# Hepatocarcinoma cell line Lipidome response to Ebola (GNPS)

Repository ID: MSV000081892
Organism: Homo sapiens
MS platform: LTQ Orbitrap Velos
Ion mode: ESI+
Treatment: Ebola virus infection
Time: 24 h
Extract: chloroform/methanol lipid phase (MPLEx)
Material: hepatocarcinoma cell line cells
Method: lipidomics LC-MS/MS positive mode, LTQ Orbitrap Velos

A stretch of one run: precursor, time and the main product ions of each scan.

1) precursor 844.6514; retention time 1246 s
786.733  100
785.650  66
703.704  65
784.707  36
659.690  30
504.544  19
661.607  14
478.432  8
506.477  7
781.744  7
505.396  7
783.787  7
782.904  6
658.638  6
588.510  6
809.815  4
184.097  4
476.424  4
826.895  3
477.427  3
479.401  3
480.823  3

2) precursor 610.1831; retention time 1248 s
355.071  100
221.085  32
285.010  27
281.052  17
149.045  16
299.062  16
400.985  15
239.095  11
415.038  10
266.999  8
418.996  5
344.977  4
225.044  3
167.056  2
489.055  2
147.066  2
326.967  2

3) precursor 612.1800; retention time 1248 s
357.068  100
355.071  68
356.071  43
221.085  37
149.045  24
285.010  23
287.007  19
281.052  18
402.984  16
299.062  15
239.096  15
417.036  14
223.081  13
283.049  13
301.059  13
286.010  10
222.085  10
266.998  8
241.093  8
282.052  8
420.992  7
268.997  7

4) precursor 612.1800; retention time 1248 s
357.080  100
355.071  60
356.061  42
579.113  8
373.148  6
595.220  5
281.092  5
371.211  3
221.133  3
283.040  3
223.143  3
282.148  3
267.033  2

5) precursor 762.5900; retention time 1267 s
184.069  100
185.029  17
762.588  11
186.066  4
616.605  3

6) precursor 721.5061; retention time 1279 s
580.577  100
184.162  73
596.749  65
597.704  56
591.448  44
661.581  43
283.324  40
579.714  33
514.518  32
377.182  26
689.470  25
403.153  24
686.442  23
531.330  22
663.432  21
588.443  20
627.518  19
419.380  18
662.589  18
381.176  17
561.298  17
459.370  16

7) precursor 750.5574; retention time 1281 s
184.070  100
185.075  21
625.652  16
626.654  13
651.718  9
663.605  5
652.569  4
186.204  2

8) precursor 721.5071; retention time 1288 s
184.074  100
185.077  26
186.078  10
668.868  6
320.811  6
300.334  5
182.892  5
594.450  5
164.921  5
423.379  5
217.878  5
115.047  4
344.160  4
115.037  4

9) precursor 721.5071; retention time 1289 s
184.039  100
580.688  63
579.682  33
703.720  31
184.988  26
661.537  23
186.050  22
578.624  21
703.091  19
663.463  19
479.401  15
591.508  14
596.874  14
633.630  11
603.456  11
597.757  11
533.483  10
648.515  9
491.316  9
327.206  8
623.668  8
549.492  8

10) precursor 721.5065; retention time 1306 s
184.070  100
703.664  7
185.125  7
661.540  6
663.561  5
591.567  4
702.887  3
704.610  3
580.667  3
574.627  2

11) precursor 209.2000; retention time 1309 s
149.049  100
191.029  86
167.071  54
139.167  3
153.179  2

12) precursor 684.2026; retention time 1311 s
341.019  100
359.029  95
355.071  66
221.085  49
149.045  37
225.044  36
429.090  32
285.010  27
281.052  19
400.986  19
239.096  18
299.063  16
267.000  8
475.004  7
223.064  7
207.033  7
418.996  7
147.066  6
167.056  6
324.987  4
415.038  3
295.104  3

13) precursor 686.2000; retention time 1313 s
361.027  100
341.018  98
359.029  98
343.016  97
221.085  87
357.068  81
355.071  76
149.045  69
342.019  65
431.087  59
360.029  58
225.044  58
356.071  44
239.095  32
285.010  32
429.089  30
222.085  25
223.081  24
430.091  22
402.984  21
281.051  20
227.040  20

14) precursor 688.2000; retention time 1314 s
361.027  100
343.016  93
357.068  60
149.045  49
221.085  47
344.017  46
362.027  44
342.019  40
360.030  40
341.018  36
225.044  36
359.033  34
363.024  32
223.081  32
358.069  32
345.015  27
227.040  25
356.072  24
222.086  23
287.007  23
431.088  23
355.071  22

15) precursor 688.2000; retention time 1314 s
431.153  100
433.136  79
432.166  64
430.171  31
357.121  20
429.090  17
343.068  12
359.104  11
356.145  9
358.153  8
344.069  8
345.084  7
355.209  6
342.148  5
341.178  4
361.126  4
447.155  3
671.435  3
449.290  2
670.652  2

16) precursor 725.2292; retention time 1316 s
681.534  100
682.557  39
626.601  38
707.655  21
706.719  14
666.667  13
708.599  12
664.618  11
627.685  8
601.620  8
716.249  7
441.345  7
583.635  7
545.694  6
595.465  6
544.686  6
640.570  6
311.329  5
386.309  4
459.292  4
665.550  4
562.668  4

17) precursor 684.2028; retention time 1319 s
341.018  100
359.029  98
355.071  68
221.085  49
149.045  37
225.043  36
429.089  32
285.010  28
239.095  19
281.051  19
400.985  17
299.062  16
223.064  9
207.032  8
475.003  8
266.999  7
418.996  7
147.066  7
167.056  6
324.987  4
415.036  3
295.104  3

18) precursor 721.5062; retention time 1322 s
184.074  100
506.361  27
345.211  16
185.077  9
649.830  9
346.214  8
166.909  7
539.497  6
408.376  6
203.050  6
611.264  6
494.204  6
467.729  6
151.853  6
375.722  6
231.062  6
357.064  6
107.870  6
460.752  5
421.110  5

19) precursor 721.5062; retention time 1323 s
703.762  100
184.120  78
661.642  67
580.625  53
702.849  35
591.468  34
704.780  31
663.553  30
465.398  23
506.397  21
574.650  20
507.489  19
464.465  19
597.514  18
660.908  18
685.515  16
575.639  16
491.330  15
675.713  15
579.568  14
447.256  14
639.636  14

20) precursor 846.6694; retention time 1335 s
788.714  100
705.649  36
661.713  10
787.607  7
828.868  4
810.830  4
184.067  3
808.548  3
504.442  3
703.811  2
660.222  2
816.312  2
575.676  2

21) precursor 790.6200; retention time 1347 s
184.078  100
185.067  17
186.069  3

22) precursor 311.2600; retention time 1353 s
237.228  100
219.236  87
121.106  29
135.114  24
293.168  18
97.117  17
123.146  16
81.087  14
137.138  14
111.098  12
95.107  11
109.123  10
125.145  9
163.210  7
251.171  6
275.254  5
139.183  4
253.161  4
265.323  4
165.059  3
185.149  3
193.207  3

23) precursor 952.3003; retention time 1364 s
904.319  100
903.301  31
237.070  17
682.241  7
238.084  5
681.257  3
608.253  2
607.192  2
311.120  2

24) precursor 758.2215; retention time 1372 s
281.052  100
299.063  87
149.045  70
341.019  69
359.029  64
415.038  61
221.085  52
355.071  49
225.044  36
344.977  20
239.096  19
429.090  17
285.010  15
167.056  12
147.066  11
326.967  10
282.052  9
300.063  8
416.038  8
342.019  8
475.005  7
360.030  7

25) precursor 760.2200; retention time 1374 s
149.045  100
281.052  87
299.062  83
221.085  56
341.018  48
417.036  47
359.030  47
361.027  39
283.049  38
415.037  36
301.060  36
343.017  35
225.044  35
355.071  34
282.052  33
357.069  31
300.063  30
342.019  28
360.030  27
416.038  23
184.074  22
356.072  20

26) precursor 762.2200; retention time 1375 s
184.074  100
149.045  52
301.060  39
283.049  36
281.052  32
299.063  29
343.016  28
361.028  26
417.036  26
638.587  25
282.052  23
357.068  23
221.085  22
300.063  20
225.044  20
151.042  19
341.018  15
223.081  15
359.031  13
419.033  13
362.028  12
302.059  12

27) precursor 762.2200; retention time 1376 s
505.134  100
507.102  79
638.610  79
283.051  78
506.151  57
431.118  54
281.090  53
184.077  44
282.042  43
433.140  35
432.171  30
284.019  28
301.080  26
299.133  20
504.145  19
343.106  18
357.157  18
430.134  18
429.089  16
285.022  14
300.099  12
620.691  11

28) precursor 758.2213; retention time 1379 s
281.052  100
299.062  89
149.045  68
341.018  67
359.029  65
415.038  60
221.085  49
355.071  47
225.044  34
344.977  20
429.090  19
239.095  17
285.010  16
167.056  13
147.066  12
326.966  10
475.004  7
207.033  7
184.074  7
267.000  6
400.987  5
503.111  4

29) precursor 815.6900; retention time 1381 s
184.074  100
185.077  20
186.078  7
797.580  4
125.000  4
796.579  4

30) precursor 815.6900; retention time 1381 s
184.024  100
185.055  25
797.775  19
796.713  8
186.054  8
755.685  2

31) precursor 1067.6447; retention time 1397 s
955.520  100
899.458  97
843.395  85
1011.583  19
787.334  17

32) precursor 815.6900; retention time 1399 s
184.072  100
185.088  25
797.793  24
186.068  9
796.827  4

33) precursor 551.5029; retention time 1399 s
239.237  100
123.108  13
221.205  11
137.136  10
495.297  10
151.092  6
165.175  6
125.100  5
295.290  3
297.302  2
211.231  2
139.160  2

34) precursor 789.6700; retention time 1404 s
184.078  100
770.789  19
185.054  16
771.812  4

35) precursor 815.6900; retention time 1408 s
184.093  100
797.840  32
185.048  28
186.086  8
796.853  6
796.159  2

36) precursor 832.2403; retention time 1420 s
355.071  100
221.085  45
281.052  41
299.062  36
149.045  31
415.037  24
285.010  23
341.018  22
359.029  21
225.043  19
239.095  17
400.985  11
184.074  11
344.977  9
267.000  8
429.089  6
147.066  6
167.056  5
418.995  5
326.967  4
207.033  3

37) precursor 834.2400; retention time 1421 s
355.071  100
357.068  73
221.085  61
356.071  56
281.052  52
149.045  51
299.062  40
285.010  28
225.043  26
341.018  24
239.095  24
282.051  21
283.049  20
359.030  19
632.636  19
300.062  17
415.037  17
417.035  17
343.016  15
361.027  15
301.060  14
222.085  14

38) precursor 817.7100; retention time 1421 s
184.045  100
185.057  26
799.807  14
186.125  9
798.748  4
774.762  2

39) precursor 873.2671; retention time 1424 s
813.739  100
814.706  53
829.640  43
689.686  41
731.727  33
690.638  31
855.791  28
812.994  23
732.759  21
854.880  18
830.748  15
837.816  7
811.864  5
688.637  4
632.611  4
597.506  4
613.485  4
687.841  4
617.621  4
856.684  3
504.568  3
743.499  3

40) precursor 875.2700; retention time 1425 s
815.714  100
816.740  96
857.806  44
575.510  40
691.622  37
184.057  36
814.729  29
690.564  26
689.648  20
856.774  20
692.723  18
831.704  16
839.678  16
745.545  15
311.290  15
750.630  13
795.727  12
538.485  12
844.584  12
733.694  11
703.510  10
525.540  10

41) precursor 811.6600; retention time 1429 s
752.595  100
628.601  63
811.668  24
146.982  11
184.074  6
606.620  3
753.606  2

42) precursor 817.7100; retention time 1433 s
184.034  100
185.042  23
799.760  18
186.060  9
798.732  6
757.636  5
739.778  2

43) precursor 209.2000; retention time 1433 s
149.024  100
191.008  82
167.021  48
100.122  3
163.152  3

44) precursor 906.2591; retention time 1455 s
355.071  100
341.019  73
359.029  69
221.085  65
281.052  47
149.045  47
299.062  42
225.044  41
429.089  32
285.010  31
239.096  25
415.038  20
400.986  18
266.999  11
344.977  9
167.056  8
207.033  8
147.066  7
418.996  7
475.004  5
295.104  5
326.967  4

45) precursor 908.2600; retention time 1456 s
355.071  100
221.085  94
149.045  78
341.018  76
359.029  65
281.051  57
225.043  54
357.068  54
356.071  48
299.062  45
343.017  39
285.010  38
239.095  37
342.018  35
361.027  32
429.089  29
360.029  28
222.085  20
431.088  20
400.986  19
282.051  19
300.061  18

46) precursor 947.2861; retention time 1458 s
184.074  100
483.745  6
243.840  6
495.487  6
673.397  6
927.842  5
660.868  5
462.097  5
419.971  5
132.984  5
443.263  5
290.154  5
171.032  5
439.062  4
365.786  4
327.391  4
144.036  4

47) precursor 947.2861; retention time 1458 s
864.942  100
886.792  52
929.044  51
826.958  30
908.779  27
929.950  26
910.492  25
887.854  24
647.516  23
853.039  21
689.699  21
668.580  19
888.724  19
515.314  19
911.386  17
517.431  16
857.757  16
889.755  15
501.230  15
862.743  15
859.739  14
828.130  14

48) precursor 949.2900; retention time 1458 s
863.904  100
864.911  53
889.853  9
931.910  9
888.796  8
866.950  7
890.695  6
530.491  4
931.035  4
913.849  2
673.629  2
891.757  2
543.545  2

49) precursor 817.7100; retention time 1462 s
184.085  100
799.843  27
185.072  24
186.010  8
798.852  3

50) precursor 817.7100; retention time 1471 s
184.059  100
185.044  28
799.779  26
186.057  8
798.829  5

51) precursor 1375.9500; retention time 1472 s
1358.156  100
1316.245  85
649.351  27
497.739  24
1302.811  23
863.798  22
837.800  21
1302.037  20
1127.839  20
892.743  19
1259.593  19
591.546  18
1332.712  18
889.632  17
1264.225  17
549.769  17
1020.464  17
1247.388  17
1357.135  17
1281.395  17
690.155  16
1246.170  16

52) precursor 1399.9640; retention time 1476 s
823.589  100
851.659  89
822.622  68
824.692  58
850.583  58
852.575  55
576.571  33
548.572  29
849.593  23
549.580  21
825.637  18
577.667  17
575.553  16
821.664  15
578.690  14
853.593  14
1188.095  11
550.619  11
547.591  8
805.548  7
806.702  6
1276.300  6

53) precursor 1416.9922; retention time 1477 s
851.656  100
569.340  63
823.492  57
824.440  54
1399.382  51
570.231  49
871.786  48
847.557  46
1162.700  40
850.669  35
575.678  31
822.288  31
1396.230  28
825.902  27
848.496  27
1357.041  26
1398.280  26
842.968  25
868.849  24
1372.644  24
819.746  23
1161.012  22

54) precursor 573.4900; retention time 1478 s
237.231  100
263.231  78
319.304  76
311.321  44
499.514  30
245.234  29
135.117  25
149.149  22
219.208  19
163.146  19
293.243  17
137.102  15
175.126  14
337.259  14
121.083  13
161.125  13
555.396  12
177.160  12
517.482  11
147.114  10
123.078  9
189.177  9

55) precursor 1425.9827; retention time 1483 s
850.639  100
847.559  96
851.599  91
849.591  84
833.567  68
565.207  65
848.614  55
852.598  49
877.682  42
575.625  36
861.620  34
823.601  34
579.058  32
576.585  28
577.663  28
819.559  27
574.686  27
878.734  26
865.605  25
876.617  24
822.571  20
593.260  20

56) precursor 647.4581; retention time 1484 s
647.460  100
441.293  13
347.178  5
591.398  3
442.296  3
385.230  1
403.241  1
189.164  1
147.117  1
592.402  1
291.115  1
348.181  1

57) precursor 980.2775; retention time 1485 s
281.051  100
221.085  92
341.018  86
355.071  84
299.062  84
359.029  84
149.045  81
225.043  63
415.037  46
285.010  38
239.095  33
344.977  25
429.089  19
400.985  17
167.056  15
147.066  14
207.033  13
266.999  12
326.966  9
475.005  7
418.995  7
324.987  7

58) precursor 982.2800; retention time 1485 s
149.045  100
221.085  92
281.051  88
299.062  85
341.018  71
359.029  71
355.071  70
225.043  66
239.095  37
285.010  36
360.030  33
342.019  32
343.017  31
357.068  30
415.037  29
356.071  29
282.053  27
361.026  26
301.060  25
417.035  24
300.062  23
283.049  20

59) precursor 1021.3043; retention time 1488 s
664.788  100
1004.894  64
962.757  51
1003.961  47
978.938  41
839.926  35
656.898  32
995.167  32
907.858  29
963.896  27
841.170  22
937.852  21
663.790  18
931.857  18
898.546  17
666.611  17
734.936  17
806.044  17
310.106  15
938.533  15
894.857  14
709.857  14

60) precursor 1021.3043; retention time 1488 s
663.728  100
1003.081  59
960.887  31
962.789  30
719.792  29
1003.929  27
958.692  23
672.424  21
832.982  21
839.870  17
961.939  15
764.970  14
765.835  14
633.499  13
708.761  13
638.482  13
835.688  13
906.905  12
371.232  12
945.885  11
963.656  11
717.471  10

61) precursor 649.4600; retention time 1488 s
649.467  100
442.296  32
441.293  15
592.401  11
348.181  11
347.178  10
443.300  7
386.233  4
593.405  3
147.117  3
404.244  3
189.165  3
291.115  3
385.230  3
403.240  2
292.119  2
349.184  2
190.168  1
480.276  1

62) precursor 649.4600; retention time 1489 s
442.356  100
441.429  48
592.516  40
443.321  13
386.313  10
593.490  9
385.300  7
348.248  6
347.301  5
591.601  5
536.421  3
480.361  2

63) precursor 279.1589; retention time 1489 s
149.024  100
279.156  12
